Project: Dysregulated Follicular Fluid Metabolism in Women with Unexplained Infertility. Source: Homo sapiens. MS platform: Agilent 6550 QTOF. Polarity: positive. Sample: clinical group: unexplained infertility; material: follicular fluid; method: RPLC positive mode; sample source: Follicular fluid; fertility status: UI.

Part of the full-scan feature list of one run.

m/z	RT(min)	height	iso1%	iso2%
413.1749	5.40	9.5e3	26	-
369.1681	5.40	9.5e3	29	-
231.1696	5.40	7.8e3	-	-
345.2024	5.40	7.3e3	-	-
457.2357	5.40	5.5e3	-	-
275.1286	5.40	5.2e3	-	-
172.1687	5.40	4.8e3	-	-
570.3753	5.40	4.5e3	-	-
263.0897	5.40	3.6e3	-	-
431.1938	5.40	3.2e3	-	-
505.3086	5.40	3.2e3	-	-
412.1775	5.40	2.8e3	-	-
147.0642	5.40	2.6e3	-	-
185.0943	5.40	2.3e3	-	-
187.1105	5.40	2.3e3	-	-
430.2082	5.40	2.0e3	-	-
581.2568	5.40	1.8e3	-	-
790.3771	5.40	1.6e3	-	-
347.1660	5.47	1.4e4	-	-
103.0537	5.47	1.2e4	14	-
425.1338	5.47	1.1e4	23	-
308.1841	5.47	9.0e3	-	-
228.1944	5.47	8.0e3	18	-
143.0846	5.47	7.9e3	-	-
331.1715	5.47	6.6e3	-	-
460.2521	5.47	5.1e3	32	-
192.1009	5.47	4.6e3	-	-
309.1868	5.47	4.5e3	-	-
274.1984	5.47	4.3e3	-	-
300.1791	5.47	3.8e3	-	-
466.2204	5.47	3.6e3	-	-
315.1759	5.47	3.0e3	-	-
327.0063	5.47	2.9e3	-	-
363.1987	5.52	1.4e4	18	-
129.0679	5.52	1.2e4	-	-
325.2201	5.52	1.2e4	-	-
153.1266	5.52	8.8e3	-	-
201.1259	5.52	8.4e3	22	-
154.0226	5.52	8.0e3	-	-
116.0604	5.52	6.7e3	-	-
